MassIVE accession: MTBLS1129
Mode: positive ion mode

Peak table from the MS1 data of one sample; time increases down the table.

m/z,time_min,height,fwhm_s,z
461.266,3.05,4.3e3,4,-
606.794,3.05,4.2e3,2,2
579.839,3.05,5.4e3,2,2
643.321,3.05,4.7e3,4,-
602.815,3.05,4.0e3,2,2
444.549,3.05,3.7e3,2,-
545.564,3.06,1.3e4,2,3
678.864,3.06,1.3e4,2,2
790.885,3.06,1.3e4,2,2
360.212,3.06,1.0e4,2,-
817.842,3.06,9.2e3,2,-
757.051,3.06,7.8e3,2,-
409.680,3.06,7.6e3,2,-
514.265,3.06,6.8e3,2,3
809.861,3.06,6.7e3,2,2
400.691,3.06,6.5e3,2,-
395.942,3.06,6.4e3,2,-
396.194,3.06,6.4e3,2,-
558.214,3.06,5.1e3,2,3
757.894,3.06,4.7e3,1,2
528.592,3.06,4.1e3,1,-
465.561,3.06,3.7e3,2,-
647.078,3.06,1.1e4,2,-
540.039,3.06,1.0e4,2,-
527.925,3.06,7.4e3,2,-
645.073,3.06,4.9e3,2,-
417.217,3.06,4.7e3,2,-
540.570,3.06,4.6e3,2,3
715.372,3.06,3.9e3,3,2
408.212,3.07,1.3e4,2,1
258.715,3.07,1.2e4,2,-
539.786,3.07,7.6e3,2,-
502.772,3.07,6.4e3,3,2
486.891,3.07,6.1e3,2,3
713.422,3.07,4.0e3,1,-
721.347,3.08,2.2e4,2,2
810.766,3.08,1.2e4,2,3
491.730,3.08,9.4e3,2,-
493.879,3.08,8.8e3,2,-
494.220,3.08,8.5e3,3,-
662.803,3.08,7.6e3,2,2
156.040,3.08,6.6e3,100,-
719.374,3.08,5.8e3,3,3
475.557,3.08,5.1e3,2,-
818.099,3.08,4.4e3,2,3
443.769,3.08,4.3e3,2,-
644.346,3.08,3.8e3,5,-
418.201,3.08,1.9e4,2,2
797.448,3.08,1.7e4,2,1
627.995,3.08,1.3e4,2,-
370.663,3.08,8.1e3,2,2
370.915,3.08,6.7e3,2,-
536.249,3.08,4.9e3,3,-
940.984,3.08,4.4e3,2,2
854.457,3.08,4.2e3,2,-
740.828,3.08,4.0e3,2,-
480.486,3.08,4.0e3,2,-
736.382,3.09,1.4e4,3,2
471.251,3.09,1.4e4,3,-
470.997,3.09,1.3e4,2,-
834.976,3.09,1.1e4,2,2
427.732,3.09,8.7e3,3,-
569.636,3.09,8.6e3,3,3
503.904,3.09,6.3e3,3,3
504.575,3.09,5.0e3,2,-
466.497,3.09,4.9e3,2,-
676.360,3.09,4.3e3,2,-
399.233,3.09,4.0e3,2,-
625.510,3.09,3.7e3,2,-
470.748,3.09,1.4e4,2,-
427.480,3.09,1.0e4,3,-
611.825,3.09,7.0e3,2,-
612.078,3.09,5.4e3,2,-
737.886,3.09,5.2e3,2,-
558.327,3.09,5.2e3,3,-
344.251,3.09,4.8e3,3,-
640.315,3.09,4.7e3,3,-
479.280,3.09,4.1e3,3,2
564.329,3.09,3.9e3,2,-
465.272,3.09,3.8e3,2,-
652.409,3.09,3.7e3,1,-
614.671,3.09,3.7e3,3,-
723.035,3.10,1.1e4,3,3
373.841,3.10,7.6e3,2,-
560.266,3.10,6.1e3,2,-
551.948,3.10,1.3e4,2,3
488.760,3.10,1.1e4,2,-
488.507,3.10,1.1e4,2,-
628.852,3.10,8.3e3,3,-
651.005,3.10,7.8e3,2,3
542.793,3.10,7.3e3,4,-
414.463,3.10,5.7e3,2,-
629.368,3.10,5.6e3,3,-
229.155,3.10,4.7e3,3,-
313.152,3.10,4.1e3,2,-
624.823,3.10,3.9e3,2,-
613.362,3.10,3.9e3,1,-
451.768,3.11,2.3e4,2,-
808.439,3.11,2.2e4,2,2
619.904,3.11,6.4e3,2,-
619.704,3.11,6.3e3,3,-
530.615,3.11,6.0e3,2,3
620.307,3.11,5.3e3,3,-
795.421,3.11,5.1e3,3,-
587.313,3.11,4.9e3,3,2
590.814,3.11,4.7e3,2,-
774.379,3.11,4.7e3,2,-
988.478,3.11,4.3e3,2,-
522.508,3.11,4.3e3,1,-
314.165,3.11,4.1e3,1,-
774.630,3.11,3.8e3,2,-
513.714,3.11,3.7e3,2,-
243.206,3.11,1.1e4,2,-
745.310,3.11,7.5e3,2,2
509.862,3.11,5.1e3,2,3
639.810,3.11,5.1e3,2,-
373.164,3.11,5.1e3,3,-
492.223,3.11,4.8e3,3,-
342.811,3.11,4.7e3,1,3
787.090,3.11,4.1e3,2,3
239.962,3.11,4.0e3,3,-
493.563,3.11,3.9e3,2,-
245.086,3.12,1.0e4,2,-
552.805,3.12,8.3e3,2,-
484.561,3.12,6.6e3,2,3
422.889,3.12,5.3e3,3,3
281.113,3.12,4.9e3,2,-
534.311,3.12,4.5e3,3,1
688.351,3.12,4.3e3,3,-
482.246,3.12,3.9e3,3,-
507.021,3.12,2.2e4,2,-
489.733,3.12,2.0e4,1,2
940.512,3.12,1.9e4,2,1
680.357,3.12,1.2e4,3,1
576.807,3.12,1.1e4,2,-
327.159,3.12,1.0e4,2,3
516.005,3.12,1.0e4,2,-
515.752,3.12,8.5e3,2,2
687.339,3.12,7.2e3,2,3
521.278,3.12,7.1e3,3,-
633.320,3.12,6.8e3,3,-
585.842,3.12,4.9e3,3,2
543.288,3.12,4.9e3,4,-
984.475,3.12,4.7e3,2,-
425.739,3.12,4.4e3,3,-
538.785,3.12,4.3e3,1,-
682.014,3.12,4.3e3,2,-
376.218,3.12,4.2e3,5,-
422.550,3.13,9.5e3,2,-
544.295,3.13,7.8e3,2,-
755.747,3.13,6.2e3,3,3
481.751,3.13,5.8e3,2,-
463.705,3.13,3.9e3,2,2
361.707,3.13,1.0e4,2,2
561.785,3.13,6.8e3,3,-
701.080,3.14,1.1e4,2,3
692.867,3.14,4.8e3,2,2
536.049,3.14,3.9e3,2,-
535.812,3.14,3.9e3,3,-
526.311,3.14,1.2e4,2,-
421.199,3.14,1.1e4,2,3
526.065,3.14,9.3e3,2,2
377.250,3.14,8.1e3,2,-
724.341,3.15,1.5e4,1,2
414.750,3.15,1.2e4,2,2
273.166,3.15,8.9e3,3,-
623.307,3.15,6.9e3,3,-
495.883,3.15,5.4e3,2,3
657.725,3.15,5.1e3,2,-
316.153,3.15,3.8e3,2,-
416.749,3.15,3.8e3,2,-
624.817,3.15,3.7e3,2,-
559.344,3.15,1.2e4,2,-
260.185,3.15,1.2e4,2,-
631.304,3.15,6.7e3,3,2
645.033,3.15,6.6e3,2,3
502.321,3.15,6.5e3,2,-
702.880,3.15,6.0e3,2,-
217.107,3.15,5.2e3,3,-
562.709,3.15,4.0e3,2,-
638.813,3.15,3.9e3,2,2
840.443,3.16,1.6e4,2,1
572.833,3.16,1.4e4,2,2
549.317,3.16,1.3e4,2,2
439.700,3.16,1.1e4,2,2
239.088,3.16,9.8e3,3,-
562.508,3.16,7.6e3,3,-
293.469,3.16,7.0e3,2,-
562.107,3.16,6.6e3,2,-
702.633,3.16,6.3e3,2,-
694.362,3.16,6.0e3,3,-
521.022,3.16,6.0e3,2,-
394.871,3.16,4.6e3,2,3
607.016,3.16,4.0e3,2,3
711.338,3.16,4.0e3,2,3
379.194,3.16,3.9e3,2,-
358.713,3.16,1.3e4,2,2
557.938,3.16,9.0e3,2,3
494.286,3.16,5.8e3,2,-
716.423,3.16,5.2e3,2,-
466.268,3.16,4.6e3,2,-
444.263,3.16,4.5e3,3,-
551.529,3.17,2.0e4,2,-
541.284,3.17,1.5e4,2,3
551.281,3.17,1.4e4,2,2
734.698,3.17,1.4e4,2,3
552.032,3.17,6.0e3,2,-
561.017,3.17,5.3e3,2,2
735.705,3.17,5.3e3,3,-
666.323,3.17,4.1e3,2,-
509.226,3.17,3.9e3,2,-
443.262,3.17,2.2e4,2,2
735.381,3.17,1.3e4,3,-
535.620,3.17,9.2e3,2,3
308.493,3.17,5.7e3,2,-
560.767,3.17,4.8e3,2,2
565.294,3.17,4.5e3,2,-
239.962,3.17,4.3e3,2,-
556.328,3.17,4.0e3,3,-
462.230,3.17,3.8e3,2,-
529.797,3.18,1.3e4,1,1
327.719,3.18,1.2e4,2,2
420.767,3.18,9.9e3,2,2
483.257,3.18,6.2e3,2,-
654.432,3.18,5.9e3,1,-
853.404,3.18,5.8e3,2,2
910.424,3.18,5.0e3,2,-
436.945,3.18,4.9e3,2,-
927.564,3.18,4.6e3,2,1
477.304,3.18,4.1e3,2,-
592.541,3.19,4.3e3,3,2
600.656,3.19,5.6e3,2,3
582.648,3.19,5.5e3,2,3
672.847,3.19,5.2e3,4,2
592.791,3.19,5.1e3,2,2
665.332,3.19,4.5e3,5,-
255.945,3.20,8.6e3,2,1
593.825,3.20,4.1e3,2,-
381.131,3.20,5.8e3,2,-
615.326,3.20,3.9e3,3,2
458.207,3.21,1.3e4,2,2
566.253,3.21,7.4e3,3,-
581.337,3.21,6.9e3,3,-
399.191,3.21,5.9e3,3,3
606.676,3.21,5.0e3,1,3
672.346,3.21,4.9e3,2,3
579.311,3.21,1.5e4,2,2
430.244,3.21,1.5e4,2,1
657.334,3.21,8.1e3,2,3
581.661,3.21,5.5e3,2,-
534.548,3.21,5.4e3,2,-
553.763,3.21,4.4e3,2,-
598.292,3.21,4.0e3,4,-
665.854,3.22,1.4e4,2,2
598.828,3.22,1.3e4,2,2
412.541,3.22,4.7e3,2,-
317.699,3.22,4.6e3,2,-
609.819,3.22,3.7e3,2,-
463.708,3.22,5.7e3,2,-
617.804,3.22,5.0e3,2,2
854.420,3.22,4.6e3,3,2
429.250,3.23,8.5e3,2,2
429.501,3.23,7.8e3,2,-
572.000,3.23,6.7e3,2,3
603.293,3.23,4.0e3,2,-
376.220,3.23,1.3e4,2,1
646.574,3.23,8.5e3,2,-
593.817,3.23,6.7e3,2,2
682.341,3.23,5.8e3,4,2
861.763,3.23,3.9e3,3,-
431.709,3.24,1.4e4,2,2
584.317,3.24,1.1e4,2,2
717.860,3.24,1.1e4,2,2
689.899,3.24,1.0e4,2,2
587.319,3.24,9.2e3,2,2
561.306,3.24,7.0e3,3,-
646.321,3.24,6.3e3,2,1
394.196,3.24,6.2e3,2,-
646.831,3.24,5.9e3,3,2
708.074,3.24,4.8e3,2,3
239.966,3.24,4.5e3,6,-
602.087,3.24,3.9e3,2,-
491.558,3.24,3.8e3,2,-
406.190,3.24,7.6e3,3,2
628.367,3.24,4.7e3,2,3
549.258,3.24,3.9e3,2,-
645.594,3.25,6.7e3,2,2
645.341,3.25,5.2e3,3,2
711.863,3.25,4.9e3,3,-
560.303,3.25,4.6e3,2,-
472.020,3.25,2.2e4,3,1
411.003,3.25,1.5e4,3,-
545.556,3.25,1.0e4,3,-
625.650,3.25,8.4e3,2,3
560.053,3.25,8.0e3,2,-
565.578,3.25,8.0e3,3,2
545.305,3.25,7.8e3,2,2
726.733,3.25,6.0e3,2,3
580.303,3.25,5.4e3,3,-
487.996,3.25,4.9e3,2,-
482.283,3.25,4.6e3,2,-
753.766,3.25,4.6e3,3,-
171.059,3.25,4.3e3,2,-
482.531,3.25,4.2e3,2,-
197.036,3.25,3.8e3,2,-
710.866,3.25,3.7e3,2,2
259.199,3.26,1.2e4,3,-
622.345,3.26,8.3e3,2,2
367.040,3.26,7.3e3,3,-
565.327,3.26,6.7e3,3,2
389.025,3.26,6.7e3,2,-
695.758,3.26,6.1e3,2,-
633.341,3.26,5.3e3,3,2
654.595,3.26,4.7e3,2,2
626.311,3.26,4.7e3,2,-
696.163,3.26,4.7e3,2,-
629.328,3.26,4.4e3,3,2
861.425,3.26,4.1e3,4,-
643.044,3.26,3.8e3,2,-
200.039,3.26,3.7e3,2,-
654.843,3.26,3.7e3,2,-
629.576,3.26,5.5e3,2,-
503.267,3.26,5.1e3,2,-
554.247,3.26,4.8e3,2,-
427.883,3.26,4.4e3,1,-
641.317,3.26,4.0e3,3,-
679.361,3.26,3.9e3,3,3
523.286,3.27,9.1e3,2,-
592.971,3.27,7.8e3,2,3
903.956,3.27,6.3e3,2,2
676.349,3.27,6.0e3,3,2
606.639,3.27,5.2e3,2,3
561.630,3.27,5.2e3,2,3
560.326,3.27,4.0e3,2,-
550.288,3.27,3.8e3,2,-
616.802,3.28,1.4e4,2,2
606.305,3.28,1.0e4,3,1
584.339,3.28,9.9e3,2,-
676.597,3.28,8.1e3,2,-
668.833,3.28,5.0e3,2,2
583.829,3.28,1.8e4,2,-
602.803,3.28,1.4e4,2,2
402.205,3.28,1.1e4,2,3
594.817,3.28,7.5e3,2,2
605.811,3.28,7.3e3,2,-
793.433,3.28,6.1e3,2,3
553.531,3.28,5.8e3,2,2
631.840,3.28,4.8e3,2,-
535.268,3.28,4.5e3,2,-
548.315,3.29,1.4e4,2,1
644.357,3.29,1.0e4,2,-
631.089,3.29,9.7e3,2,2
641.810,3.29,9.3e3,2,2
559.301,3.29,6.7e3,2,-
378.524,3.29,6.3e3,2,-
516.303,3.29,5.6e3,2,-
841.113,3.29,4.9e3,2,3
441.189,3.29,4.3e3,2,-
761.405,3.29,3.8e3,1,1
718.405,3.30,1.8e4,2,-
718.161,3.30,1.8e4,2,2
464.535,3.30,1.4e4,2,3
717.905,3.30,1.2e4,2,1
567.283,3.30,9.6e3,3,2
581.284,3.30,9.5e3,2,2
696.298,3.30,7.2e3,2,2
203.062,3.30,6.6e3,5,-
570.294,3.30,5.1e3,2,2
348.907,3.30,3.7e3,2,-
406.652,3.30,1.3e4,2,2
528.537,3.30,6.1e3,3,-
491.304,3.30,6.0e3,3,2
348.655,3.30,4.8e3,2,-
774.348,3.30,4.5e3,1,-
315.076,3.30,3.8e3,2,-
649.328,3.31,9.4e3,3,3
584.821,3.31,8.0e3,3,-
736.882,3.31,7.2e3,2,2
584.568,3.31,6.4e3,2,2
510.296,3.31,5.5e3,2,-
528.284,3.31,4.9e3,2,2
588.318,3.31,4.0e3,3,-
692.875,3.31,6.7e3,2,2
692.004,3.31,4.6e3,2,3
778.414,3.31,3.9e3,3,-
452.704,3.32,8.1e3,2,2
452.954,3.32,7.3e3,2,-
906.099,3.32,7.1e3,4,-
811.447,3.32,5.1e3,3,1
616.362,3.32,4.7e3,3,-
425.208,3.32,4.6e3,3,-
863.475,3.32,4.3e3,2,-
603.937,3.32,4.1e3,2,-
703.568,3.32,4.0e3,2,-
575.990,3.32,1.6e4,2,3
719.386,3.32,1.4e4,2,2
651.133,3.32,1.4e4,3,-
779.420,3.32,5.0e3,3,-
556.982,3.32,4.7e3,2,-
767.015,3.32,4.7e3,5,-
